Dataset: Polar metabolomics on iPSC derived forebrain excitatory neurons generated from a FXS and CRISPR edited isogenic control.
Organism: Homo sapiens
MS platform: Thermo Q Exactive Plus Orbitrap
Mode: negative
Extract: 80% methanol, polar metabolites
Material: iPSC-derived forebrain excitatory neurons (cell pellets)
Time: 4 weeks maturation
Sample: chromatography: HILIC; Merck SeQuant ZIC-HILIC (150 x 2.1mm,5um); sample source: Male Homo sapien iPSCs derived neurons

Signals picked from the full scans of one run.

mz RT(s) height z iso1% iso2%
152.985 607 4.5e5 - - -
107.035 609 3.7e6 - - -
109.039 609 1.4e6 - - -
131.035 609 1.1e6 1 6 -
148.051 609 7.5e5 1 7 -
91.029 609 7.3e5 - - -
118.040 609 7.3e5 1 6 -
121.051 609 7.0e5 - - -
402.995 609 6.9e5 1 11 3
134.035 609 6.0e5 - - -
120.056 609 5.9e5 - - -
130.040 609 5.9e5 1 6 11
136.051 609 5.7e5 - - -
133.051 609 5.5e5 - - -
90.008 609 5.5e5 - - -
105.045 609 4.8e5 - - -
149.046 609 3.0e5 - - -
187.062 609 2.7e5 1 10 -
202.073 609 2.5e5 - - -
78.958 610 9.5e6 - - -
565.048 610 1.9e6 1 17 5
96.959 610 3.2e5 - - -
93.033 612 4.9e5 - - -
96.968 613 1.8e7 - - -
364.082 615 1.3e6 1 14 4
134.046 615 6.1e5 - - -
78.958 618 7.0e6 - - -
130.086 621 6.7e5 - - -
128.034 621 4.5e5 - - -
196.894 622 3.8e5 - - -
126.935 622 3.7e5 - - -
89.023 623 4.8e5 - - -
78.958 625 5.0e6 - - -
128.034 625 5.6e5 1 7 13
303.084 626 1.3e7 1 12 2
285.073 626 5.0e6 1 12 2
154.974 626 8.6e5 - - -
401.061 627 2.8e6 1 12 3
459.066 628 5.1e5 1 16 5
96.968 629 8.1e6 - - -
83.024 629 8.7e5 - - -
130.086 629 7.2e5 - - -
184.985 634 6.2e5 1 4 -
176.935 635 1.8e6 - - -
89.023 635 4.8e5 - - -
168.980 637 7.0e5 - - -
289.068 637 4.5e5 1 8 1
96.959 640 1.2e6 - - -
78.958 641 3.8e6 - - -
216.928 641 4.8e5 - - -
254.913 641 3.7e5 - - -
106.040 644 3.0e6 - - -
254.991 647 4.2e6 1 7 -
88.987 648 2.6e5 - - -
166.974 653 4.3e5 - - -
88.987 653 3.9e5 - - -
96.959 654 2.6e6 - - -
91.029 654 5.9e5 - - -
96.968 657 4.4e6 - - -
611.146 657 1.8e6 1 26 10
93.033 657 4.2e5 - - -
305.069 657 3.9e5 2 23 -
96.959 659 7.4e6 - - -
130.086 659 6.8e5 - - -
98.955 659 3.3e5 - - -
134.046 660 4.0e5 - - -
194.936 663 6.8e5 - - -
148.051 664 4.0e5 - - -
194.927 666 2.5e6 - - -
98.955 666 6.6e5 - - -
174.937 666 4.5e5 - - -
138.970 666 3.2e5 - - -
116.071 667 4.0e5 - - -
216.909 667 3.0e5 - - -
96.959 672 1.0e7 - - -
173.008 672 4.9e5 1 8 -
78.958 673 1.9e6 - - -
89.023 673 4.3e5 1 4 -
129.018 673 3.9e5 - - -
111.008 676 9.8e5 1 6 -
191.019 678 7.5e6 1 6 1
83.024 678 9.0e5 1 3 -
148.051 678 6.4e5 - - -
136.051 678 5.4e5 - - -
130.086 682 6.3e5 - - -
80.964 682 2.8e5 - - -
109.040 683 1.1e6 - - -
89.023 683 4.7e5 - - -
116.071 683 4.2e5 - - -
96.968 689 3.1e6 - - -
134.046 689 3.5e5 - - -
116.071 691 3.8e5 - - -
107.035 692 3.6e6 - - -
91.029 692 7.7e5 - - -
148.051 692 7.6e5 - - -
121.051 692 7.1e5 1 5 -
130.040 692 6.6e5 - - -
120.056 692 6.2e5 1 6 5
147.067 692 4.3e5 - - -
80.964 697 2.9e5 - - -
96.968 701 2.8e6 - - -
116.071 701 3.7e5 - - -
109.040 710 1.4e6 - - -
83.024 710 9.4e5 1 4 -
91.029 710 7.6e5 - - -
136.051 710 5.4e5 - - -
134.046 710 3.8e5 - - -
116.071 711 3.9e5 - - -
130.086 714 5.4e5 - - -
91.029 715 6.5e5 - - -
93.033 718 4.4e5 - - -
80.964 720 3.1e5 - - -
579.028 723 4.9e5 1 18 5
120.056 726 3.4e5 - - -
80.964 726 2.8e5 - - -
89.023 728 4.5e5 - - -
109.040 739 1.3e6 - - -
136.051 739 5.2e5 - - -
120.056 739 5.0e5 1 6 7
93.033 739 4.2e5 - - -
80.964 739 2.9e5 - - -
83.024 740 8.4e5 - - -
108.019 740 3.4e5 - - -
91.029 746 4.9e5 - - -
196.894 747 3.2e5 - - -
134.046 749 3.3e5 - - -
90.970 749 2.5e5 - - -
91.029 750 5.3e5 - - -
76.969 750 3.0e5 - - -
93.033 752 4.1e5 - - -
89.023 759 4.3e5 - - -
106.040 760 4.2e6 - - -
91.029 762 6.9e5 1 6 -
80.964 762 3.0e5 - - -
240.051 762 1.7e6 1 10 1
342.044 762 3.6e5 1 14 3
302.052 763 6.5e6 1 13 2
110.024 763 6.0e5 1 6 -
130.040 763 5.3e5 1 7 -
320.062 764 1.1e7 1 12 -
419.988 765 6.7e5 1 20 5
130.086 765 5.1e5 - - -
89.023 765 4.7e5 - - -
93.033 765 4.7e5 - - -
134.046 765 3.6e5 - - -
145.097 766 3.7e5 - - -
91.029 768 6.3e5 - - -
91.029 772 5.9e5 - - -
93.033 774 4.4e5 - - -
93.033 778 4.7e5 - - -
83.024 779 1.1e6 - - -
91.029 779 7.7e5 1 5 -
134.046 784 3.3e5 - - -
106.040 785 5.3e6 - - -
91.029 785 7.4e5 - - -
134.035 785 6.4e5 - - -
131.035 794 1.3e6 - - -
173.104 794 9.1e5 - - -
118.040 794 8.6e5 - - -
157.051 794 7.7e5 1 9 -
106.040 797 7.3e6 1 6 -
107.035 797 4.4e6 - - -
145.051 797 1.9e6 - - -
83.024 797 1.4e6 - - -
121.051 797 9.4e5 1 6 -
134.035 797 8.9e5 - - -
92.024 797 7.6e5 - - -
130.040 797 7.1e5 - - -
133.051 797 7.0e5 1 7 -
171.067 797 6.9e5 - - -
159.067 797 6.5e5 1 10 -
82.028 797 6.2e5 - - -
105.045 797 6.2e5 - - -
186.078 797 4.8e5 1 9 -
147.067 797 4.6e5 - - -
172.062 797 3.7e5 - - -
177.077 797 3.4e5 - - -
198.078 797 3.1e5 - - -
134.046 803 3.6e5 - - -
148.051 805 1.0e6 - - -
175.062 805 5.8e5 - - -
81.044 805 4.6e5 - - -
124.050 805 4.6e5 - - -
162.066 805 4.3e5 - - -
82.040 805 4.2e5 - - -
202.073 805 3.2e5 - - -
144.056 805 3.1e5 - - -
216.089 805 2.8e5 - - -
163.062 807 8.0e5 1 7 -
134.046 814 3.7e5 - - -
120.056 816 7.2e5 - - -
90.008 816 7.0e5 - - -
201.078 816 2.7e5 - - -
134.046 820 3.8e5 - - -
93.008 824 4.3e5 - - -
83.024 826 1.2e6 - - -
91.029 826 1.0e6 - - -
117.928 848 3.3e5 - - -
76.969 853 3.1e5 - - -
106.040 858 5.2e6 - - -
